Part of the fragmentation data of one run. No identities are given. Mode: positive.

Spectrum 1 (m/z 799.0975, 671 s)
217.018 61
393.037 3
411.047 100
587.064 4
605.074 30
799.102 17

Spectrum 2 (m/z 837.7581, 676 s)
537.485 1
537.519 1
538.503 1
549.482 1
551.497 1
552.506 2
563.505 1
564.511 3
564.534 1
578.527 1
652.549 1
654.613 5
777.638 1
778.606 10
807.969 1
835.061 1
835.089 1
837.763 100

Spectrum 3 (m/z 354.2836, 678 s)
57.072 3
59.051 16
87.045 6
89.062 3
100.110 4
101.098 6
103.077 53
119.069 3
145.125 5
163.131 4
175.133 40
180.984 2
232.980 3
319.186 3
319.260 2
337.232 6
337.257 6
354.284 100

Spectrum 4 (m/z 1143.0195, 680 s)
561.486 2
575.496 6
577.518 7
587.502 13
589.514 5
591.534 1
601.520 2
603.518 2
603.540 3
613.511 1
615.531 5
825.741 1
843.741 9
851.747 2
869.755 29
871.776 5
948.844 11
1143.020 100

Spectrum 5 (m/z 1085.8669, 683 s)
116.970 4
195.036 83
253.094 3
786.767 3
913.812 4
1069.018 4
1085.865 100

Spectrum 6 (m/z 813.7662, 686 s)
184.073 31
207.998 2
606.547 1
615.626 1
633.651 1
795.691 4
813.763 100

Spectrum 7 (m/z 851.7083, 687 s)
551.498 8
552.505 14
576.506 1
577.516 16
578.520 35
580.522 1
816.658 2
851.704 100

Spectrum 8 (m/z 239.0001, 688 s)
59.052 7
80.952 3
88.935 3
105.034 13
116.969 62
117.972 27
135.989 3
136.981 3
152.892 6
163.075 37
180.978 10
195.035 14
196.041 22
197.042 46
197.061 9
221.130 5
238.999 100

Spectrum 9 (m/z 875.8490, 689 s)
575.503 41
575.578 7
576.505 77
576.581 13
577.518 13
578.517 29
601.518 14
602.521 32
603.532 16
604.537 35
619.601 3
689.642 10
690.644 100
858.759 10

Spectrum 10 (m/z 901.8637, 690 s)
59.063 4
184.074 4
601.518 45
602.520 100
603.534 20
604.536 45
619.601 4
884.772 13

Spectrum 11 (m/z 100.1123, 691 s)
53.041 4
55.057 100
83.088 66
100.115 53

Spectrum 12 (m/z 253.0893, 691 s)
59.063 45
114.953 3
116.969 80
134.979 7
195.036 100
253.089 12

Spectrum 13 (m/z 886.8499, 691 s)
184.074 6
587.498 3
587.571 40
589.512 2
589.590 53
601.517 5
615.601 2
869.782 2
869.827 7
869.865 3
886.848 100

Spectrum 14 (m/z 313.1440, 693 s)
59.062 10
91.055 87
105.030 10
144.987 10
149.023 100
187.032 10
187.054 5
195.072 5
205.085 30
208.979 5
231.095 6
252.993 6
269.030 9
269.039 7
271.952 6
285.099 6
295.087 21
313.143 30

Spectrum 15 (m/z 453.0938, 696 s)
217.018 30
259.065 100
453.095 28

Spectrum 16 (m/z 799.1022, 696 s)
217.018 58
411.047 100
587.067 3
605.076 34
799.104 17

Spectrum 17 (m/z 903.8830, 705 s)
602.522 3
603.533 48
604.537 100
606.554 3
718.677 3
886.796 5

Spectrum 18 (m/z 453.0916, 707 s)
217.018 32
259.066 100
453.094 30

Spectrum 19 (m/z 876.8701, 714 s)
533.528 4
575.503 6
576.506 8
577.517 100
577.589 5
579.525 4
589.590 3
602.523 3
603.533 59
604.538 3
605.545 6
605.622 8
690.648 3
691.650 19
859.772 4

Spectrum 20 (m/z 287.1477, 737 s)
59.063 37
69.037 18
104.993 42
113.060 85
116.970 91
146.910 20
166.964 21
184.169 18
193.003 28
194.999 61
203.143 33
227.040 46
245.153 17
252.207 53
270.214 75
270.251 48
270.283 65
287.147 100

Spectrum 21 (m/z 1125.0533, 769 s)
573.485 1
601.516 16
825.767 19
827.780 18
853.798 1
1090.012 1
1108.021 5
1125.048 100

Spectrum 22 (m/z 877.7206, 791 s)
576.502 2
577.518 18
578.521 33
579.529 1
580.537 1
603.535 9
604.537 20
605.536 1
606.551 1
690.646 2
691.641 2
692.652 8
860.777 1
877.722 100

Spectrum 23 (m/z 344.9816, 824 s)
59.063 15
104.993 23
138.968 3
165.001 4
180.980 9
181.016 44
199.025 8
225.002 4
240.972 5
241.075 4
262.982 100
285.066 5
328.081 65
344.985 92

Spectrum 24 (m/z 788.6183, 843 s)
184.073 17
185.078 1
603.534 14
690.644 1
788.611 100

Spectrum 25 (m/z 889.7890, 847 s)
59.063 7
589.521 1
590.521 2
604.541 1
703.657 3
704.661 23
742.472 1
782.565 1
802.564 1
829.502 2
829.525 1
853.559 4
889.793 100

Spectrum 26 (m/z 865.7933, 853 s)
59.062 7
566.525 1
577.516 1
592.543 3
671.431 1
682.573 1
721.482 1
761.942 1
762.009 1
783.567 2
787.595 2
787.859 1
805.600 8
805.778 1
805.861 1
806.579 1
806.637 2
865.794 100

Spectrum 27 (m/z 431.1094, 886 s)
116.968 17
134.979 3
195.036 71
237.083 100
431.112 8

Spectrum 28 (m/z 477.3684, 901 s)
59.063 79
116.970 18
195.038 71
217.017 32
226.987 17
269.034 33
283.148 18
283.225 21
314.985 29
345.098 32
356.887 18
357.001 28
372.935 20
415.007 20
416.973 29
417.047 41
460.278 51
477.368 100

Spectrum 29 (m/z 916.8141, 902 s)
59.063 6
603.536 4
612.885 2
617.545 3
722.500 3
749.486 2
812.869 2
821.456 3
829.571 11
831.571 2
831.596 2
831.731 2
839.492 2
839.525 2
851.533 2
853.547 3
913.858 2
916.811 100

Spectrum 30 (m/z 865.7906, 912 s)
59.063 7
578.515 1
592.531 1
783.571 2
787.594 2
805.535 1
805.594 8
806.646 1
848.737 1
865.790 100

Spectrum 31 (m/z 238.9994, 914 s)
59.051 4
77.040 3
80.949 6
88.940 5
105.034 12
114.953 3
116.967 52
117.972 22
118.976 5
134.979 3
163.076 24
180.978 7
195.039 5
196.039 18
197.042 50
197.115 2
204.096 4
239.000 100

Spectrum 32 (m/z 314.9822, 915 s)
98.974 10
128.951 9
151.027 10
159.031 9
184.983 9
194.961 14
194.997 11
211.029 11
227.026 34
232.938 13
232.993 22
254.974 14
255.001 16
255.042 14
256.963 21
271.016 9
298.171 11
314.985 100

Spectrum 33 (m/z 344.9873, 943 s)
59.062 11
104.993 26
180.979 8
181.015 46
199.025 10
225.009 7
240.969 3
241.073 7
262.981 100
263.017 7
285.062 5
328.082 52
328.205 3
344.985 81

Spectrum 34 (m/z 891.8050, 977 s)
59.063 7
592.543 2
604.533 1
706.624 1
706.667 1
804.553 13
809.644 3
831.510 1
853.559 1
891.808 100

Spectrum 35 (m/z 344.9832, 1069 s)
59.062 7
104.993 34
180.979 11
181.014 43
199.026 7
222.907 4
225.005 5
239.000 5
241.073 12
262.981 100
263.023 10
302.975 3
328.083 31
344.985 93

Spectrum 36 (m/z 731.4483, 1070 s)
87.043 1
89.061 2
117.090 1
131.071 1
133.085 5
177.112 3
184.075 2
199.124 1
221.140 2
243.155 1
265.169 1
339.291 1
340.288 1
353.215 1
397.234 1
722.942 11
729.106 1
731.458 100

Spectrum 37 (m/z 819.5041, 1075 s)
633.582 9
634.583 98
704.657 4
721.470 4
810.992 8
819.510 100

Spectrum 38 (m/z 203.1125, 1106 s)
82.999 100
84.000 5
96.069 6
101.008 100
102.969 10
111.003 8
125.070 11
142.999 6
143.019 39
143.055 95
155.079 12
161.029 6
161.066 9
162.031 6
167.081 11
173.107 6
185.094 17
203.109 25

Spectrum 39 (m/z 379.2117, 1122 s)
98.977 3
149.023 5
154.933 9
172.944 6
196.943 13
198.959 3
214.954 100
216.950 5
232.965 6
256.965 27
257.000 13
257.967 5
258.963 40
275.010 6
276.963 4
280.099 5
318.960 5
318.999 7

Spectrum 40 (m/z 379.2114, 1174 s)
149.023 10
154.934 9
172.944 7
196.943 13
214.954 100
232.966 5
256.965 27
257.002 12
257.968 4
258.961 33
275.012 7
276.966 4
280.098 8
318.969 3
319.001 9

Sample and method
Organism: Mus musculus
Genotype: wild type
Strain: BKS (C57BLKS/J)
Time: 36 weeks of age
Material: sciatic nerve
Treatment: control diet
Method: QTOF positive mode
Data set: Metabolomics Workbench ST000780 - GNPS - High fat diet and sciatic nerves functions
